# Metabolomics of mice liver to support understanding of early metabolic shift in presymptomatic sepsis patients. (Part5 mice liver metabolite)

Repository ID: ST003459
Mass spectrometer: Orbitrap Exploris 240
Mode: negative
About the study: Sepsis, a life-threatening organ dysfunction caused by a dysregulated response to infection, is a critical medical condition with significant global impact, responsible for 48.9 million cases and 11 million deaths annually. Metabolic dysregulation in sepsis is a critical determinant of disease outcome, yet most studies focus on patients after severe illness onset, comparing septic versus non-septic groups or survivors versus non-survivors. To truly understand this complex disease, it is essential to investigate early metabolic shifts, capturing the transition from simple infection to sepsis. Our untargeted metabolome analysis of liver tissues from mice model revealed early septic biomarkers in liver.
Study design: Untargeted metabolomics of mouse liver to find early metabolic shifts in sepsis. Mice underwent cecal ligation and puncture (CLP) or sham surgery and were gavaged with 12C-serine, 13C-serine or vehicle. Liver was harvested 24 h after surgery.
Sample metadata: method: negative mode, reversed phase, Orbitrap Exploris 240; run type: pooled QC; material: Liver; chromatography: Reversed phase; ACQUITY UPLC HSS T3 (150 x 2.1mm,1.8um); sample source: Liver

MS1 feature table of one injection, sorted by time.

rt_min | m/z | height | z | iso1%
5.87 | 371.230 | 1.8e5 | - | -
5.87 | 327.986 | 1.6e5 | - | -
5.87 | 338.015 | 1.3e5 | - | -
5.87 | 301.049 | 1.1e5 | - | -
5.87 | 300.041 | 7.6e4 | - | -
5.87 | 446.980 | 5.8e4 | - | -
5.87 | 269.112 | 5.0e4 | - | -
5.87 | 303.049 | 5.0e4 | - | -
5.87 | 290.013 | 4.9e4 | - | -
5.87 | 399.273 | 4.8e4 | - | -
5.88 | 670.301 | 5.3e4 | - | -
5.89 | 320.023 | 2.6e5 | - | -
5.89 | 330.052 | 2.6e5 | - | -
5.89 | 356.000 | 1.3e5 | - | -
5.89 | 304.130 | 1.0e5 | - | -
5.89 | 288.157 | 9.2e4 | - | -
5.89 | 345.128 | 8.2e4 | - | -
5.89 | 322.020 | 7.1e4 | - | -
5.89 | 308.864 | 7.0e4 | - | -
5.89 | 357.997 | 6.9e4 | - | -
5.89 | 331.060 | 6.6e4 | - | -
5.89 | 399.047 | 3.8e4 | - | -
5.90 | 587.245 | 1.4e5 | 2 | 52
5.91 | 153.900 | 1.2e5 | - | -
5.91 | 279.084 | 9.9e4 | - | -
5.91 | 204.897 | 5.1e4 | - | -
5.91 | 178.880 | 3.9e4 | - | -
5.91 | 174.865 | 3.8e4 | - | -
5.92 | 203.886 | 4.4e4 | - | -
5.93 | 497.237 | 6.7e4 | - | -
5.95 | 311.107 | 1.2e5 | 1 | 12
5.95 | 236.929 | 6.2e4 | - | -
5.95 | 343.130 | 5.8e4 | - | -
5.95 | 358.198 | 5.5e4 | - | -
5.96 | 374.078 | 2.3e5 | 1 | 13
5.96 | 364.049 | 2.0e5 | - | -
5.96 | 354.021 | 1.2e5 | - | -
5.96 | 356.018 | 8.2e4 | - | -
5.96 | 366.046 | 6.6e4 | - | -
5.96 | 329.081 | 6.1e4 | - | -
5.96 | 286.177 | 5.8e4 | - | -
5.96 | 656.715 | 4.0e4 | - | -
5.97 | 538.165 | 1.7e5 | 1 | 23
5.97 | 678.278 | 6.0e4 | - | -
5.98 | 699.424 | 1.5e5 | 2 | 62
5.98 | 358.047 | 9.5e4 | - | -
5.98 | 241.119 | 9.2e4 | - | -
5.98 | 345.178 | 4.0e4 | - | -
5.99 | 313.049 | 7.9e4 | - | -
5.99 | 281.112 | 6.6e4 | - | -
5.99 | 788.864 | 6.1e4 | - | -
5.99 | 210.885 | 5.3e4 | - | -
5.99 | 659.289 | 5.1e4 | - | -
5.99 | 348.018 | 4.6e4 | - | -
6.00 | 407.157 | 2.5e5 | - | -
6.00 | 350.172 | 8.4e4 | - | -
6.00 | 330.204 | 4.9e4 | - | -
6.01 | 267.081 | 5.9e4 | - | -
6.01 | 506.223 | 4.2e4 | - | -
6.02 | 130.087 | 1.1e5 | - | -
6.02 | 267.096 | 6.8e4 | - | -
6.02 | 488.266 | 6.6e4 | - | -
6.02 | 344.031 | 6.4e4 | - | -
6.02 | 345.039 | 4.8e4 | - | -
6.02 | 359.107 | 4.5e4 | - | -
6.02 | 299.034 | 3.8e4 | - | -
6.03 | 300.193 | 2.6e5 | 1 | 15
6.03 | 843.495 | 2.0e5 | 1 | 47
6.03 | 332.125 | 8.6e4 | - | -
6.03 | 414.186 | 8.3e4 | - | -
6.03 | 582.191 | 8.0e4 | - | -
6.03 | 371.230 | 3.7e4 | - | -
6.05 | 172.868 | 2.1e5 | - | -
6.05 | 227.140 | 1.5e5 | 1 | 13
6.05 | 240.855 | 9.0e4 | - | -
6.05 | 373.173 | 4.8e4 | - | -
6.05 | 361.155 | 3.9e4 | - | -
6.06 | 321.985 | 1.2e5 | - | -
6.06 | 734.384 | 1.1e5 | - | -
6.06 | 332.014 | 9.5e4 | - | -
6.06 | 536.200 | 8.8e4 | - | -
6.06 | 357.961 | 6.1e4 | - | -
6.06 | 199.109 | 5.8e4 | - | -
6.06 | 322.993 | 4.1e4 | - | -
6.07 | 350.020 | 9.4e4 | - | -
6.07 | 339.992 | 8.0e4 | - | -
6.08 | 467.263 | 4.4e4 | - | -
6.09 | 185.845 | 1.6e5 | - | -
6.09 | 238.858 | 1.3e5 | - | -
6.09 | 423.037 | 7.1e4 | - | -
6.09 | 334.144 | 6.4e4 | - | -
6.09 | 171.012 | 5.9e4 | - | -
6.09 | 320.128 | 5.9e4 | - | -
6.09 | 250.884 | 5.3e4 | - | -
6.09 | 378.039 | 5.1e4 | - | -
6.09 | 865.983 | 4.5e4 | - | -
6.10 | 302.172 | 9.5e4 | - | -
6.10 | 708.383 | 9.4e4 | 2 | 98
6.10 | 671.369 | 7.3e4 | - | -
6.10 | 318.149 | 6.8e4 | - | -
6.10 | 148.879 | 6.5e4 | - | -
6.10 | 387.189 | 4.6e4 | - | -
6.10 | 405.251 | 3.9e4 | - | -
6.11 | 330.204 | 1.1e5 | - | -
6.11 | 357.250 | 1.0e5 | - | -
6.12 | 599.317 | 7.4e4 | - | -
6.12 | 674.343 | 7.1e4 | - | -
6.14 | 221.093 | 2.7e5 | - | -
6.14 | 406.050 | 2.4e5 | - | -
6.14 | 396.022 | 1.8e5 | - | -
6.14 | 636.342 | 1.4e5 | 2 | 69
6.14 | 288.157 | 1.2e5 | - | -
6.14 | 315.117 | 1.1e5 | - | -
6.14 | 257.913 | 8.1e4 | - | -
6.14 | 346.162 | 7.9e4 | - | -
6.14 | 385.993 | 6.8e4 | - | -
6.14 | 320.162 | 6.5e4 | - | -
6.14 | 398.018 | 6.4e4 | - | -
6.14 | 375.121 | 5.9e4 | - | -
6.14 | 201.125 | 4.7e4 | - | -
6.14 | 387.989 | 3.9e4 | - | -
6.15 | 274.120 | 9.4e4 | - | -
6.15 | 408.178 | 5.2e4 | - | -
6.16 | 348.005 | 2.2e5 | - | -
6.16 | 349.013 | 2.0e5 | 1 | 16
6.16 | 300.193 | 1.4e5 | - | -
6.16 | 260.104 | 9.1e4 | - | -
6.16 | 329.081 | 8.6e4 | - | -
6.16 | 319.052 | 8.1e4 | - | -
6.16 | 271.070 | 6.3e4 | - | -
6.16 | 417.000 | 5.9e4 | - | -
6.16 | 350.172 | 5.5e4 | - | -
6.16 | 337.976 | 5.3e4 | - | -
6.16 | 364.187 | 4.7e4 | - | -
6.16 | 343.149 | 4.1e4 | - | -
6.17 | 364.049 | 2.4e5 | 1 | 15
6.17 | 385.257 | 1.6e5 | - | -
6.17 | 354.020 | 1.1e5 | - | -
6.17 | 552.782 | 8.5e4 | 2 | 50
6.17 | 145.051 | 8.2e4 | - | -
6.17 | 366.215 | 8.1e4 | - | -
6.17 | 355.028 | 7.9e4 | - | -
6.17 | 438.073 | 6.6e4 | - | -
6.17 | 356.018 | 5.6e4 | - | -
6.17 | 357.025 | 4.9e4 | - | -
6.17 | 297.143 | 4.4e4 | - | -
6.18 | 586.357 | 5.3e4 | - | -
6.18 | 402.149 | 3.9e4 | - | -
6.19 | 335.034 | 8.7e4 | - | -
6.19 | 315.927 | 8.4e4 | - | -
6.19 | 303.096 | 7.1e4 | - | -
6.19 | 117.056 | 7.0e4 | - | -
6.19 | 859.401 | 5.9e4 | - | -
6.19 | 325.005 | 5.8e4 | - | -
6.19 | 148.044 | 5.8e4 | - | -
6.19 | 279.951 | 5.3e4 | - | -
6.19 | 142.051 | 5.3e4 | - | -
6.19 | 317.924 | 5.1e4 | - | -
6.19 | 761.432 | 4.2e4 | - | -
6.20 | 370.002 | 2.5e5 | - | -
6.20 | 364.036 | 1.6e5 | - | -
6.20 | 354.008 | 1.6e5 | - | -
6.20 | 379.112 | 1.3e5 | - | -
6.20 | 359.974 | 1.2e5 | - | -
6.20 | 361.971 | 8.2e4 | - | -
6.20 | 371.999 | 7.8e4 | - | -
6.20 | 389.984 | 6.7e4 | - | -
6.20 | 360.981 | 6.1e4 | - | -
6.20 | 337.034 | 4.5e4 | - | -
6.21 | 740.411 | 9.2e4 | - | -
6.21 | 446.168 | 6.0e4 | - | -
6.21 | 272.162 | 5.0e4 | - | -
6.22 | 454.267 | 1.4e5 | - | -
6.22 | 388.173 | 8.7e4 | - | -
6.22 | 360.177 | 4.7e4 | - | -
6.23 | 130.875 | 4.2e4 | - | -
6.25 | 792.460 | 7.5e4 | - | -
6.25 | 400.134 | 7.4e4 | - | -
6.25 | 322.118 | 7.0e4 | - | -
6.25 | 436.134 | 5.2e4 | - | -
6.25 | 341.183 | 5.1e4 | - | -
6.25 | 827.501 | 4.6e4 | - | -
6.26 | 406.050 | 1.5e5 | - | -
6.26 | 444.197 | 1.2e5 | - | -
6.26 | 396.021 | 1.2e5 | - | -
6.26 | 322.141 | 9.3e4 | - | -
6.26 | 330.167 | 7.7e4 | - | -
6.26 | 385.993 | 4.3e4 | - | -
6.27 | 706.390 | 1.3e5 | - | -
6.27 | 635.342 | 1.1e5 | - | -
6.27 | 407.157 | 9.2e4 | - | -
6.27 | 759.890 | 7.0e4 | 2 | 75
6.27 | 366.180 | 6.7e4 | - | -
6.27 | 480.189 | 6.2e4 | - | -
6.27 | 713.851 | 5.0e4 | - | -
6.28 | 432.106 | 2.5e5 | - | -
6.28 | 354.089 | 1.4e5 | - | -
6.28 | 286.087 | 5.3e4 | - | -
6.29 | 416.165 | 2.3e5 | - | -
6.29 | 261.088 | 2.2e5 | - | -
6.29 | 303.912 | 9.7e4 | - | -
6.30 | 301.914 | 2.1e5 | - | -
6.30 | 273.146 | 1.2e5 | - | -
6.30 | 300.193 | 1.2e5 | - | -
6.30 | 302.172 | 1.2e5 | - | -
6.30 | 338.149 | 9.1e4 | - | -
6.30 | 372.214 | 7.8e4 | - | -
6.30 | 291.885 | 7.4e4 | - | -
6.30 | 282.989 | 5.6e4 | - | -
6.30 | 358.198 | 4.6e4 | - | -
6.30 | 293.884 | 4.2e4 | - | -
6.30 | 748.359 | 4.1e4 | - | -
6.31 | 346.198 | 6.2e4 | - | -
6.31 | 414.186 | 6.1e4 | - | -
6.31 | 336.169 | 5.7e4 | - | -
6.31 | 509.214 | 5.4e4 | - | -
6.32 | 356.018 | 2.6e5 | - | -
6.32 | 329.081 | 2.5e5 | - | -
6.32 | 319.052 | 2.2e5 | - | -
6.32 | 355.028 | 2.0e5 | - | -
6.32 | 297.143 | 1.8e5 | - | -
6.32 | 343.148 | 1.8e5 | - | -
6.32 | 328.073 | 1.8e5 | - | -
6.32 | 372.083 | 1.2e5 | - | -
6.32 | 397.068 | 1.2e5 | - | -
6.32 | 475.011 | 1.1e5 | - | -
6.32 | 671.385 | 1.1e5 | - | -
6.32 | 331.081 | 1.1e5 | - | -
6.32 | 357.025 | 1.0e5 | - | -
6.32 | 442.066 | 1.0e5 | - | -
6.32 | 387.056 | 9.1e4 | - | -
6.32 | 318.044 | 9.0e4 | - | -
6.32 | 345.125 | 8.9e4 | - | -
6.32 | 365.130 | 8.0e4 | - | -
6.32 | 377.027 | 7.6e4 | - | -
6.32 | 498.341 | 6.7e4 | - | -
6.32 | 378.034 | 6.4e4 | - | -
6.32 | 321.049 | 6.0e4 | - | -
6.32 | 362.054 | 6.0e4 | - | -
6.32 | 158.082 | 5.6e4 | - | -
6.32 | 230.153 | 5.4e4 | - | -
6.32 | 333.077 | 5.0e4 | - | -
6.32 | 432.037 | 4.9e4 | - | -
6.32 | 112.989 | 4.8e4 | - | -
6.32 | 542.998 | 4.5e4 | - | -
6.32 | 415.220 | 4.0e4 | - | -
6.33 | 407.193 | 2.5e5 | - | -
6.33 | 293.151 | 2.2e5 | - | -
6.33 | 390.167 | 1.0e5 | - | -
6.33 | 356.144 | 4.7e4 | - | -
6.35 | 267.081 | 7.6e4 | - | -
6.35 | 224.896 | 5.7e4 | - | -
6.35 | 748.867 | 4.6e4 | 2 | 68
6.36 | 290.115 | 1.9e5 | - | -
6.36 | 462.182 | 1.7e5 | 1 | 25
6.36 | 724.880 | 5.8e4 | - | -
6.36 | 687.311 | 4.5e4 | - | -
6.37 | 582.326 | 1.9e5 | - | -
6.37 | 165.019 | 1.7e5 | - | -
6.37 | 121.030 | 7.7e4 | - | -
6.37 | 869.453 | 6.6e4 | - | -
6.37 | 910.464 | 4.7e4 | - | -
6.37 | 505.192 | 4.0e4 | - | -
6.38 | 92.920 | 1.0e5 | - | -
6.38 | 408.062 | 9.7e4 | - | -
6.38 | 317.126 | 7.6e4 | - | -
6.38 | 398.034 | 7.1e4 | - | -
6.38 | 259.130 | 7.0e4 | - | -
6.38 | 689.340 | 4.8e4 | - | -
6.38 | 501.182 | 4.5e4 | - | -
6.39 | 127.870 | 2.1e5 | - | -
6.39 | 327.135 | 1.6e5 | - | -
6.39 | 248.887 | 1.3e5 | - | -
6.39 | 364.188 | 1.0e5 | - | -
6.39 | 331.141 | 9.9e4 | - | -
6.39 | 630.289 | 9.6e4 | - | -
6.39 | 808.977 | 5.9e4 | - | -
6.40 | 149.887 | 1.5e5 | - | -
6.40 | 193.877 | 1.5e5 | - | -
6.40 | 243.890 | 8.2e4 | - | -
6.40 | 195.874 | 5.8e4 | - | -
6.40 | 151.884 | 4.5e4 | - | -
6.41 | 372.214 | 5.5e4 | - | -
6.42 | 261.128 | 2.6e5 | - | -
6.42 | 277.123 | 1.5e5 | - | -
6.42 | 138.907 | 1.4e5 | - | -
6.42 | 313.099 | 8.8e4 | - | -
6.42 | 300.193 | 7.9e4 | - | -
6.42 | 699.405 | 7.3e4 | - | -
6.42 | 385.246 | 6.1e4 | - | -
6.42 | 647.327 | 5.9e4 | - | -
6.42 | 340.118 | 5.6e4 | - | -
6.42 | 418.124 | 5.1e4 | - | -
6.42 | 414.186 | 4.3e4 | - | -
6.44 | 784.379 | 8.7e4 | 2 | 90
6.44 | 537.242 | 7.2e4 | - | -
6.44 | 832.470 | 6.3e4 | - | -
6.44 | 834.484 | 5.7e4 | - | -
6.45 | 438.073 | 1.1e5 | - | -
6.45 | 407.143 | 7.6e4 | - | -
6.45 | 390.170 | 7.0e4 | - | -
6.45 | 180.058 | 6.3e4 | - | -
6.45 | 267.947 | 6.1e4 | - | -
6.45 | 303.924 | 5.6e4 | - | -
6.45 | 270.971 | 4.2e4 | - | -
6.46 | 268.096 | 1.8e5 | - | -
6.46 | 331.036 | 1.8e5 | - | -
6.46 | 356.984 | 1.6e5 | - | -
6.46 | 369.009 | 1.0e5 | - | -
6.46 | 321.007 | 9.2e4 | - | -
6.46 | 158.082 | 8.3e4 | - | -
6.46 | 428.045 | 7.7e4 | - | -
6.47 | 444.196 | 2.6e5 | 1 | 19
6.47 | 213.964 | 1.4e5 | - | -
6.47 | 332.125 | 9.3e4 | - | -
6.47 | 314.209 | 6.2e4 | - | -
6.47 | 428.288 | 4.5e4 | - | -
6.48 | 388.094 | 2.5e5 | - | -
6.48 | 348.160 | 7.0e4 | - | -
6.48 | 504.211 | 5.0e4 | - | -
6.48 | 112.989 | 4.4e4 | - | -
6.48 | 269.975 | 3.8e4 | - | -
6.49 | 378.065 | 1.6e5 | - | -
6.49 | 357.214 | 1.5e5 | - | -
6.49 | 332.165 | 8.4e4 | - | -
6.49 | 375.170 | 7.1e4 | - | -
6.50 | 375.121 | 2.4e5 | - | -
6.50 | 754.447 | 1.3e5 | - | -
6.50 | 504.260 | 1.2e5 | 1 | 29
6.50 | 531.279 | 1.2e5 | - | -
6.50 | 456.295 | 8.7e4 | - | -
6.50 | 387.990 | 7.0e4 | - | -
6.50 | 514.288 | 4.3e4 | - | -
6.51 | 271.166 | 9.7e4 | - | -
6.51 | 361.053 | 7.4e4 | - | -
6.51 | 644.306 | 5.7e4 | 1 | 46
6.51 | 257.049 | 5.0e4 | - | -
6.51 | 448.242 | 4.9e4 | - | -
6.52 | 626.389 | 2.5e5 | 1 | 33
6.52 | 525.276 | 2.4e5 | - | -
6.52 | 377.133 | 2.2e5 | - | -
6.52 | 363.065 | 1.8e5 | - | -
6.52 | 499.239 | 1.7e5 | 1 | 23
6.52 | 388.005 | 1.6e5 | - | -
6.52 | 331.128 | 1.5e5 | - | -
6.52 | 544.299 | 1.4e5 | 1 | 40
6.52 | 389.013 | 1.4e5 | - | -
6.52 | 307.130 | 1.1e5 | - | -
6.52 | 399.115 | 8.9e4 | - | -
6.52 | 421.223 | 8.4e4 | - | -
6.52 | 392.219 | 7.6e4 | - | -
6.52 | 318.110 | 5.9e4 | - | -
6.52 | 362.057 | 5.6e4 | - | -
6.52 | 478.181 | 4.4e4 | - | -
6.52 | 400.165 | 3.9e4 | - | -
6.54 | 353.036 | 1.4e5 | - | -
6.54 | 365.065 | 9.3e4 | - | -
6.54 | 709.877 | 6.9e4 | 2 | 87
6.54 | 865.910 | 6.9e4 | 2 | 90
6.54 | 364.188 | 6.7e4 | - | -
6.54 | 323.907 | 3.8e4 | - | -
6.55 | 489.236 | 1.7e5 | - | -
6.55 | 358.198 | 1.6e5 | - | -
6.55 | 341.968 | 9.1e4 | - | -
6.55 | 331.939 | 7.9e4 | - | -
6.55 | 440.035 | 5.9e4 | - | -
6.55 | 785.898 | 5.7e4 | 2 | 70
6.55 | 321.911 | 5.5e4 | - | -
6.55 | 137.024 | 4.8e4 | - | -
6.55 | 430.006 | 3.8e4 | - | -
6.56 | 343.198 | 2.3e5 | - | -
6.56 | 419.197 | 1.8e5 | - | -
6.56 | 385.246 | 1.6e5 | - | -
6.56 | 780.917 | 1.3e5 | 2 | 76
6.56 | 485.224 | 7.2e4 | - | -
6.56 | 535.203 | 5.9e4 | - | -
6.57 | 600.287 | 9.0e4 | - | -
6.58 | 599.197 | 2.0e5 | - | -
6.58 | 330.203 | 1.6e5 | - | -
6.58 | 710.335 | 1.3e5 | - | -
6.58 | 444.196 | 1.1e5 | - | -
6.58 | 632.318 | 1.0e5 | - | -
6.58 | 514.300 | 9.1e4 | - | -
6.58 | 642.347 | 9.1e4 | - | -
6.58 | 659.337 | 7.6e4 | - | -
6.58 | 779.889 | 7.2e4 | - | -
6.58 | 548.200 | 7.2e4 | - | -
6.58 | 521.181 | 6.8e4 | - | -
6.58 | 472.278 | 5.1e4 | - | -
6.58 | 544.188 | 4.9e4 | - | -
6.58 | 655.325 | 3.9e4 | - | -
6.59 | 368.036 | 2.0e5 | - | -
6.59 | 316.188 | 1.6e5 | - | -
6.59 | 370.033 | 1.3e5 | - | -
6.59 | 931.453 | 1.1e5 | - | -
6.59 | 472.058 | 6.8e4 | - | -
6.59 | 401.071 | 6.6e4 | - | -
6.59 | 187.007 | 5.6e4 | - | -
6.59 | 376.070 | 5.2e4 | - | -
6.59 | 431.215 | 5.1e4 | - | -
